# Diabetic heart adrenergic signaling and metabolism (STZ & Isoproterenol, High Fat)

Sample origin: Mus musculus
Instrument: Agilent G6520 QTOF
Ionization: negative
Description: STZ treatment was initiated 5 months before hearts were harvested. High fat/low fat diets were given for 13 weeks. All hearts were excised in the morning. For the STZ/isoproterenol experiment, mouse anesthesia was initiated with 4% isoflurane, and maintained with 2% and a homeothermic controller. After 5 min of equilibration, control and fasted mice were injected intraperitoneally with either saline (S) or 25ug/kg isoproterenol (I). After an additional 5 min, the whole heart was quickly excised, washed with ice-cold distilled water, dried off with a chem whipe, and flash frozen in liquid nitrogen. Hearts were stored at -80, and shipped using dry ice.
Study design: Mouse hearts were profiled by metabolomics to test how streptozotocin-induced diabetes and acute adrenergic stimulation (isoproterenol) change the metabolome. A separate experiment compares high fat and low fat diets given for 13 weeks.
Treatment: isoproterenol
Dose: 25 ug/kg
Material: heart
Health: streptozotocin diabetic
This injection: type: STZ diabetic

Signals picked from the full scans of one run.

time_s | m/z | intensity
1321 | 286.898 | 6.1e3
1324 | 665.043 | 5.7e3
1325 | 205.024 | 1.5e4
1326 | 175.026 | 5.2e3
1333 | 197.029 | 1.4e4
1334 | 293.983 | 7.5e3
1335 | 111.001 | 4.0e4
1335 | 129.011 | 7.9e3
1336 | 191.009 | 1.9e5
1337 | 371.958 | 9.6e3
1337 | 172.997 | 5.4e3
1338 | 294.980 | 3.2e4
1340 | 372.954 | 3.9e4
1340 | 450.930 | 6.2e3
1341 | 742.041 | 7.6e3
1341 | 619.997 | 5.4e3
1370 | 286.898 | 7.3e3
1435 | 426.004 | 8.6e4
1435 | 447.984 | 9.8e3
1472 | 292.877 | 6.2e3
1475 | 484.028 | 1.8e4
1476 | 208.523 | 7.8e3
1476 | 134.038 | 6.6e3
1477 | 462.047 | 1.4e5
1477 | 230.517 | 3.5e4
1477 | 308.492 | 1.5e4
1477 | 522.010 | 8.3e3
1478 | 260.500 | 9.4e3
1527 | 336.883 | 5.3e3
1547 | 154.938 | 1.1e4
1555 | 258.908 | 7.5e3
1567 | 426.004 | 1.8e4
1572 | 172.947 | 1.6e4
1592 | 232.912 | 2.4e4
1594 | 286.898 | 8.2e3
1604 | 208.923 | 5.2e3
1610 | 325.017 | 9.0e3
1611 | 289.043 | 7.7e3
1612 | 211.068 | 3.2e4
1612 | 93.028 | 2.1e4
